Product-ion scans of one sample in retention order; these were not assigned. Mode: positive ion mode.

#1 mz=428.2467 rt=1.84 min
108.046 5
110.069 5
115.087 4
121.057 5
130.045 5
147.076 25
152.077 4
153.804 7
157.131 11
163.078 5
182.037 6
183.120 4
185.129 5
193.096 5
197.098 5
200.103 8
208.071 4
213.112 4
217.119 7
226.147 6
227.107 31
231.062 5
235.082 5
244.130 100
245.126 6
251.141 6
254.069 5
260.191 5
270.145 4
290.092 4
293.157 4
306.126 5
314.164 5
341.147 5
347.178 5
362.207 4

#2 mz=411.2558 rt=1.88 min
70.064 10
113.065 5
116.073 9
130.049 14
136.077 6
137.016 4
137.075 8
147.080 14
157.078 4
171.069 4
171.148 15
172.155 3
178.996 4
180.132 4
182.114 4
188.999 3
190.079 4
192.070 4
197.123 4
209.129 4
213.122 100
214.132 11
219.095 3
226.139 4
227.184 4
240.112 5
244.131 41
252.132 3
266.116 4
272.118 3
280.147 4
315.125 5
321.128 4
329.139 4
374.033 4
376.911 4

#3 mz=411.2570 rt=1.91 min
70.064 15
72.079 3
84.084 4
98.058 2
116.072 10
136.070 5
147.048 3
153.101 3
155.079 2
165.070 2
168.077 6
171.147 15
185.076 3
186.083 4
197.126 4
199.139 4
206.080 3
208.144 4
211.144 4
213.122 100
214.128 4
215.143 2
227.106 2
229.115 3
244.131 10
256.135 3
282.070 3
287.168 3
290.135 3
296.214 2
307.130 3
316.212 2
342.666 3
383.243 3
389.161 2
402.131 2

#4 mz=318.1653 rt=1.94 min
84.081 10
101.073 11
112.112 10
119.089 9
120.082 16
125.068 19
130.082 23
135.094 15
147.112 30
149.113 8
153.102 23
158.084 9
159.064 15
160.117 9
173.124 37
174.134 8
176.108 14
181.099 9
195.107 8
199.112 9
209.116 14
216.117 15
217.130 16
227.119 43
229.109 8
238.091 9
240.132 10
243.154 8
244.164 53
255.114 29
260.047 13
282.165 23
283.116 21
300.172 100
301.175 29
302.179 11

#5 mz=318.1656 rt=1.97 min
84.081 27
86.093 14
99.001 8
103.056 8
120.078 22
123.114 7
125.076 12
130.088 8
135.088 14
137.127 8
139.030 7
147.110 29
148.040 7
151.096 9
153.102 16
154.107 8
159.090 8
172.105 8
181.105 16
199.127 9
200.112 7
203.107 8
217.134 16
219.081 8
224.123 8
226.155 10
227.114 62
242.111 8
244.164 21
249.104 11
255.116 12
266.084 8
283.150 15
300.170 100
301.169 21
311.145 8

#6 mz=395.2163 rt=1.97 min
70.064 13
98.058 7
110.070 67
120.035 9
129.105 7
136.070 12
155.091 100
176.080 20
182.096 7
183.150 8
191.082 11
199.110 13
207.121 19
209.092 11
217.114 53
218.113 11
219.052 8
221.105 19
228.164 13
231.091 7
249.099 55
266.123 79
267.129 13
268.126 8
293.192 8
296.155 7
300.161 8
302.157 13
302.712 7
306.193 9
314.173 10
328.145 24
334.049 9
345.172 9
349.211 8
363.180 14

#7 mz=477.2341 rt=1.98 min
70.085 6
108.862 8
110.076 6
127.092 6
129.119 7
150.054 37
151.060 23
155.114 7
157.094 16
158.097 6
168.067 23
171.105 6
183.113 5
185.093 6
199.064 7
210.084 9
214.048 25
225.161 6
229.152 100
230.162 5
237.112 9
245.090 8
249.087 11
253.114 5
254.149 5
256.145 6
257.074 5
263.144 6
290.092 7
294.134 6
328.136 8
330.180 5
340.185 6
369.216 20
408.175 6
413.239 9

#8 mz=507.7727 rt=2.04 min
70.063 16
110.070 21
155.091 15
181.096 13
183.147 8
191.080 15
195.112 9
208.109 17
209.096 8
217.118 100
218.117 10
226.118 7
235.123 11
237.113 8
246.120 7
249.098 10
266.121 30
267.124 7
300.144 7
302.160 6
314.172 50
315.175 8
318.157 7
327.157 10
328.180 9
328.685 12
339.201 9
345.166 27
346.152 23
363.175 37
364.178 9
446.212 10
473.223 22
474.212 30
476.255 10
491.237 11

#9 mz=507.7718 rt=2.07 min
70.065 16
98.982 10
126.060 17
150.119 9
155.090 38
159.090 18
175.078 10
191.078 13
192.088 11
197.125 9
199.104 18
213.138 15
217.117 100
223.119 10
246.125 20
249.097 12
263.140 9
266.131 17
302.158 20
314.175 51
318.146 11
328.184 16
329.169 9
337.179 11
339.198 9
345.168 23
346.154 45
363.172 23
390.182 10
446.205 10
448.258 15
473.216 12
474.210 20
475.221 15
476.257 13
491.253 9

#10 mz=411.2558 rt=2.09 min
70.069 6
72.079 17
84.078 4
87.103 6
116.069 17
124.113 4
129.105 5
136.067 5
139.090 5
142.083 5
144.081 4
154.120 4
157.142 5
159.074 8
166.071 5
169.086 4
171.083 5
171.145 12
187.103 5
188.107 5
196.066 5
198.124 4
199.104 6
213.123 100
214.134 9
227.059 4
254.140 6
262.086 5
263.116 4
287.179 4
292.115 5
301.161 5
360.184 4
375.107 4
400.255 6
408.240 6

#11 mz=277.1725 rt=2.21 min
70.063 9
72.079 14
84.041 11
86.096 28
98.062 25
107.054 7
126.052 8
130.052 19
136.077 8
137.075 6
138.077 9
139.120 6
145.046 6
147.077 27
165.144 7
169.134 23
171.127 9
177.142 8
183.151 44
184.149 20
185.145 7
194.123 6
195.138 8
204.108 8
211.145 100
212.151 16
213.149 8
217.094 8
220.242 6
220.990 10
227.100 9
228.115 11
229.089 10
244.127 17
250.080 7
264.212 9

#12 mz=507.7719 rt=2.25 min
70.066 25
102.055 17
110.068 23
155.094 25
156.078 15
180.109 16
181.097 21
191.078 24
199.116 14
208.118 24
213.123 14
217.118 100
226.121 12
244.123 14
246.114 36
266.123 46
273.170 13
300.146 13
302.166 13
312.185 21
314.173 87
315.167 21
328.177 29
339.676 14
342.186 19
345.171 28
346.162 31
363.172 39
364.178 18
391.198 19
446.212 13
473.226 17
474.209 38
475.206 19
476.257 28
491.226 20

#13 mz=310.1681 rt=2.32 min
101.021 7
109.022 7
131.097 5
134.070 8
135.060 4
147.109 12
148.118 5
156.081 7
160.072 6
161.083 6
163.082 8
169.095 6
170.078 5
184.063 8
188.070 10
191.091 6
194.120 5
198.085 13
200.130 5
203.081 5
216.101 56
217.116 12
222.110 5
224.139 5
227.136 7
228.107 5
234.072 6
244.098 11
244.167 13
245.016 5
250.111 5
262.104 100
263.114 27
282.167 7
290.097 6
308.110 65

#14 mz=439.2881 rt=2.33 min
70.064 14
86.087 9
88.039 7
98.058 17
99.090 8
110.069 7
116.072 10
126.052 7
152.109 6
174.101 8
181.057 8
181.135 6
183.147 24
196.129 7
197.138 7
200.139 6
211.143 100
213.116 17
216.100 8
217.107 11
229.155 39
230.152 14
269.161 7
297.192 9
319.223 6
325.219 6
326.105 6
326.203 32
327.202 9
328.215 8
346.192 8
354.196 7
355.157 6
371.142 6
404.205 7
431.116 6

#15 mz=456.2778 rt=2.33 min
70.063 30
84.043 6
98.058 12
100.075 6
101.071 19
115.086 14
142.045 5
157.062 7
169.135 14
188.211 9
196.146 10
197.125 19
198.124 36
201.132 6
210.062 5
211.143 12
212.148 7
214.153 11
225.124 7
226.117 87
227.106 6
228.092 6
229.148 13
242.149 41
243.134 49
245.127 13
260.161 75
261.160 5
279.188 6
325.181 7
334.107 6
340.188 41
357.212 100
358.218 14
379.192 6
400.013 9

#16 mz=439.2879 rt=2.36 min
70.063 22
86.095 32
121.086 13
129.072 9
145.062 9
149.058 9
167.075 8
167.157 10
181.126 16
183.152 65
195.059 9
196.093 11
197.067 10
199.104 9
201.123 10
203.081 11
205.038 13
211.143 72
212.151 18
225.151 8
229.154 73
230.154 43
231.174 10
244.126 11
255.177 9
263.130 11
265.108 12
269.134 14
272.118 11
276.097 9
314.198 10
326.205 100
334.119 10
351.216 9
355.157 12
395.159 11

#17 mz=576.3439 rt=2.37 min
110.070 20
145.100 9
155.043 6
178.135 42
183.148 62
195.103 7
200.076 6
201.132 7
204.133 7
207.073 6
211.143 44
212.156 16
217.061 7
217.124 6
223.155 100
224.158 14
226.140 7
228.126 6
229.156 22
234.105 7
251.148 60
252.149 8
283.132 7
302.140 11
324.231 10
326.203 26
327.202 12
345.204 6
355.136 8
374.083 8
406.246 8
439.286 11
461.253 14
480.820 8
486.269 13
558.249 11

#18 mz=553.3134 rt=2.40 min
70.096 4
116.071 6
135.068 4
147.080 5
152.093 6
155.151 4
167.078 14
181.066 5
183.151 13
184.114 9
192.981 5
195.073 11
196.075 5
200.148 6
211.145 28
212.102 61
213.110 7
229.153 100
230.114 44
239.142 5
240.142 12
244.126 10
267.132 6
306.256 7
308.174 7
309.150 24
310.150 6
325.192 18
326.193 13
333.141 5
341.206 9
343.203 6
440.248 21
441.258 6
536.298 8
537.311 5

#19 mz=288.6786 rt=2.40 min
70.064 8
84.078 11
93.043 11
95.058 8
110.071 100
111.076 7
116.067 13
119.060 8
120.050 9
122.063 6
123.072 9
137.105 7
145.071 8
155.087 8
164.089 8
167.076 10
178.133 47
179.130 13
180.132 5
181.136 6
188.107 7
195.130 11
202.107 6
203.099 6
206.132 13
207.162 7
223.151 78
224.163 8
226.080 5
230.104 8
233.141 5
234.125 7
242.112 7
251.146 29
252.160 23
274.202 9

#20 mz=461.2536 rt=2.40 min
70.063 37
86.095 8
104.049 8
110.070 7
121.036 8
155.119 9
157.086 8
158.094 8
169.137 11
170.126 7
171.078 15
185.094 7
187.109 6
197.126 18
200.103 6
206.126 7
211.144 6
220.073 7
227.169 7
229.151 26
244.159 9
250.122 7
251.121 8
261.117 8
263.140 68
264.142 18
265.140 7
266.106 8
287.136 8
292.144 7
360.189 100
361.195 14
362.183 10
367.650 7
395.209 6
415.172 8

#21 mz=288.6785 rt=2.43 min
70.064 13
82.051 5
86.094 12
93.042 13
95.060 13
110.071 100
111.070 4
116.069 21
117.072 4
121.037 3
140.070 4
145.047 4
161.107 6
166.061 4
172.047 3
178.131 41
179.139 9
183.148 6
188.104 8
190.079 4
193.132 7
204.145 4
205.066 3
206.111 4
211.144 5
220.149 3
222.158 4
223.154 70
224.156 17
230.162 4
233.014 5
234.095 7
249.145 4
251.152 13
252.094 8
275.134 4

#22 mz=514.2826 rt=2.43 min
70.064 8
72.079 9
84.078 8
86.097 10
116.037 13
155.087 11
167.075 9
171.153 16
187.068 25
196.057 9
197.099 9
211.144 8
212.120 8
213.124 19
214.125 9
229.152 100
231.169 9
237.099 8
242.082 12
244.090 12
247.127 16
262.133 9
266.137 8
286.068 8
294.134 10
313.690 9
318.143 12
322.089 8
323.165 10
326.174 13
327.159 9
376.145 10
385.224 8
387.178 10
401.187 10
511.248 12

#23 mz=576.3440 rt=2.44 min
70.064 4
110.070 28
116.068 4
138.010 2
166.063 3
178.132 13
183.148 47
184.162 3
206.129 8
209.121 3
211.143 53
212.148 6
214.095 2
217.083 5
218.101 2
223.155 100
224.164 3
226.114 3
229.155 25
239.106 3
245.129 4
251.148 83
252.154 8
319.194 3
320.170 3
324.222 6
325.956 2
326.206 25
327.215 8
331.161 3
365.170 3
428.213 3
433.287 5
439.292 3
461.280 12
462.227 5

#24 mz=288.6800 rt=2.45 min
70.063 15
71.065 2
78.036 1
83.057 3
86.094 8
93.043 3
95.058 10
102.094 2
108.053 1
110.071 100
111.077 2
116.071 12
121.040 3
122.071 2
123.055 2
135.100 1
138.062 4
155.089 2
159.066 2
161.108 2
166.063 3
178.132 47
179.132 10
181.105 3
186.058 1
206.128 6
220.149 2
223.155 71
224.158 8
233.136 3
251.152 30
252.146 4
261.138 2
262.138 2
283.186 2
284.174 1

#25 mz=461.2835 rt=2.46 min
70.065 10
72.080 4
98.063 5
102.056 2
120.087 2
142.152 2
166.088 2
169.131 25
170.137 3
182.097 2
197.126 15
198.129 4
213.113 2
220.111 2
224.160 2
229.158 3
239.096 3
245.124 3
248.180 2
251.142 2
258.118 2
263.138 100
264.143 19
267.168 2
293.686 2
315.114 2
330.158 2
337.776 2
348.197 4
360.190 63
361.197 18
362.203 3
364.215 2
400.217 2
414.043 2
414.225 2

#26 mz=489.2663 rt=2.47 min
84.043 7
84.084 8
86.095 9
126.060 10
136.074 23
154.075 11
183.148 21
195.100 9
196.093 7
199.104 10
208.135 6
211.144 56
217.134 11
218.139 22
229.153 100
230.143 7
233.128 14
235.141 12
243.113 6
245.132 35
246.146 7
261.123 19
263.139 23
264.144 8
277.143 7
279.131 16
280.169 6
295.130 7
326.177 9
329.186 8
344.184 9
356.191 7
368.115 6
371.118 7
374.219 8
397.175 8

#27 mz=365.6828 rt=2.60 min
70.064 5
84.047 8
94.062 11
97.076 7
101.105 7
112.078 5
120.088 12
129.100 13
147.114 19
167.079 100
168.085 20
169.083 4
195.076 6
200.067 5
206.099 6
209.130 5
215.084 5
217.132 40
224.091 4
226.154 22
228.097 6
243.078 8
244.010 4
244.164 73
245.171 9
250.848 7
257.094 5
261.148 6
264.123 4
277.168 8
278.188 5
318.256 5
332.199 4
340.135 8
361.189 5
364.163 6

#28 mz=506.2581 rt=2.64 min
94.062 8
110.069 26
150.103 8
151.120 6
156.073 10
163.037 5
170.029 5
190.130 8
205.098 5
208.134 52
226.143 89
227.148 15
229.158 8
233.085 8
234.122 100
235.124 25
236.150 6
245.124 5
247.172 6
250.121 7
253.120 6
254.137 8
256.084 5
263.186 24
264.196 10
275.152 6
291.185 7
309.208 9
345.191 7
363.191 34
391.203 20
392.196 6
405.219 5
406.255 11
435.162 5
436.253 5

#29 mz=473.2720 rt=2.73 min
120.081 9
130.041 5
149.105 4
181.135 3
183.079 5
183.143 8
196.057 4
199.131 4
204.100 4
208.133 6
211.135 5
215.080 4
217.132 51
218.134 14
227.136 4
229.154 100
230.157 19
236.148 4
240.122 4
242.082 4
245.130 18
249.102 4
259.092 4
263.137 4
281.151 4
289.149 4
326.128 4
363.227 5
374.201 6
376.226 5
391.694 4
394.196 3
418.374 8
420.149 4
424.183 5
453.218 9

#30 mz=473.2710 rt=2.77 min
70.064 17
88.039 6
120.085 14
148.068 11
174.059 5
180.064 8
185.085 7
194.116 8
212.112 10
217.132 62
225.037 7
226.136 12
229.155 100
235.111 8
245.126 11
252.223 6
256.166 10
263.130 7
276.108 6
285.131 7
291.147 6
293.108 11
298.171 6
310.121 8
343.199 8
365.198 9
371.179 7
373.097 6
374.218 7
380.235 9
384.773 7
390.181 11
394.246 8
394.702 7
411.221 6
443.205 6

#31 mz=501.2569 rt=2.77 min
70.066 21
120.085 47
133.060 10
155.077 32
163.046 9
171.140 11
183.151 35
184.145 11
188.072 9
195.097 9
204.145 12
213.088 22
217.127 13
224.141 15
226.150 9
229.148 14
230.109 100
231.127 11
233.121 15
240.176 19
245.126 20
245.236 10
246.125 15
254.140 16
261.120 15
268.167 11
269.188 13
275.716 10
284.120 9
301.196 38
302.151 15
337.226 22
363.178 9
390.194 10
408.195 12
421.273 11

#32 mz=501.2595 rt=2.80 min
70.061 6
120.085 4
136.076 12
155.079 18
183.149 17
184.154 4
188.138 5
204.139 7
213.088 15
217.133 14
218.138 4
229.092 3
230.112 100
231.116 7
232.147 4
233.127 21
240.169 15
245.131 11
252.133 12
261.124 15
269.164 10
284.141 4
301.189 13
302.148 10
318.151 5
334.201 4
337.222 30
338.224 4
342.191 3
365.217 11
371.204 4
390.178 3
399.203 8
415.192 4
476.252 7
485.283 4

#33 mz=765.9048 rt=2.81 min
70.065 6
116.074 3
120.080 7
127.088 5
136.077 6
155.079 18
156.081 4
157.062 4
183.145 8
212.141 6
217.141 6
224.144 4
229.154 100
230.123 7
231.117 4
244.159 3
245.131 5
252.137 6
255.106 3
261.122 6
274.149 4
284.135 4
302.154 8
303.151 4
337.120 4
337.225 20
338.225 4
365.215 19
371.212 4
376.216 6
377.228 4
378.196 3
399.203 7
530.297 11
589.281 3
594.312 5

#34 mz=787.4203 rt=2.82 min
70.064 12
155.087 12
213.084 12
217.113 12
229.153 100
230.158 12
233.131 14
244.122 18
277.062 11
286.186 16
302.143 12
310.211 17
312.190 10
320.169 12
329.128 11
332.106 11
337.144 11
347.177 12
383.224 29
399.172 15
404.218 13
424.222 12
440.176 10
445.273 11
457.243 11
524.192 10
530.304 45
531.300 27
546.238 10
553.303 21
556.325 13
617.329 12
636.771 10
641.831 16
671.328 12
719.497 10

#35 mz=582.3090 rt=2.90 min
70.064 4
127.085 4
129.069 4
133.061 4
147.073 4
154.126 7
155.114 4
166.063 3
196.120 3
208.132 21
209.139 7
211.089 4
212.133 4
213.097 6
226.144 100
227.140 7
229.152 4
230.112 35
231.116 5
254.139 42
255.145 8
272.150 3
307.201 12
325.211 55
326.203 6
349.164 4
353.207 17
355.200 5
375.144 3
380.982 4
409.168 4
437.213 4
456.222 4
472.679 4
575.247 3
580.319 4

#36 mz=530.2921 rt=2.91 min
116.068 10
127.088 26
155.079 53
156.081 12
166.096 11
171.061 6
183.150 15
195.086 8
212.136 8
217.132 21
229.154 100
230.162 10
236.129 8
245.126 8
256.152 11
260.119 7
261.128 6
272.171 7
274.152 6
284.150 19
302.147 9
320.672 9
352.136 9
356.155 6
371.210 7
372.211 7
377.246 7
380.111 6
409.129 8
411.234 7
412.191 7
446.121 7
484.294 8
500.175 7
501.402 9
506.281 8

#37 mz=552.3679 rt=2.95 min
70.064 17
86.101 6
96.080 4
98.058 4
112.108 4
116.069 14
124.163 4
155.161 4
183.148 37
184.150 12
194.117 24
196.147 4
211.144 67
212.129 91
213.124 71
214.126 9
215.160 4
229.155 100
230.155 24
240.123 31
241.121 6
245.925 6
255.164 4
282.103 4
288.087 4
306.211 5
311.195 27
312.204 7
324.230 11
325.228 5
339.189 14
339.278 6
340.188 5
342.239 9
396.096 4
552.360 8

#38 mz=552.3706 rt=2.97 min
70.058 3
86.095 7
183.149 36
186.145 3
194.123 7
208.025 3
208.135 4
211.142 49
212.134 18
213.122 21
214.146 3
226.138 3
227.145 5
229.153 100
230.147 9
239.165 3
240.123 9
241.111 3
244.168 3
245.132 3
255.160 3
296.199 3
305.090 4
306.217 5
324.222 13
325.226 3
326.197 3
331.096 5
338.139 3
339.199 5
342.234 8
403.027 3
420.161 3
439.288 3
503.244 3
552.367 4

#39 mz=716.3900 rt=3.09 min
167.083 7
178.097 21
183.148 30
198.070 8
211.146 11
212.143 8
232.106 16
234.117 45
242.121 7
250.116 76
251.116 10
260.097 10
263.181 7
276.122 24
278.112 100
291.161 9
300.111 10
326.211 27
326.784 7
331.178 11
345.192 10
361.189 8
369.192 8
373.183 7
391.197 67
392.201 18
438.533 8
439.291 17
530.296 7
601.337 14
602.343 8
615.349 9
616.391 15
617.412 7
699.395 9
716.399 12

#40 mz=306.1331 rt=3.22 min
79.053 8
84.043 7
91.061 8
95.045 7
101.020 10
103.052 22
105.065 6
110.065 6
111.048 7
120.082 11
123.044 8
125.052 7
128.056 7
134.054 7
136.069 11
138.054 7
140.072 6
144.076 11
155.089 6
159.094 6
160.108 46
161.113 10
168.072 6
169.099 7
179.081 12
186.085 6
197.098 8
206.113 9
214.122 100
215.126 20
225.084 7
242.116 77
243.122 21
260.119 21
288.120 35
289.127 10

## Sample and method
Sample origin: Pseudomonas aeruginosa
MS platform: microTOF LC
This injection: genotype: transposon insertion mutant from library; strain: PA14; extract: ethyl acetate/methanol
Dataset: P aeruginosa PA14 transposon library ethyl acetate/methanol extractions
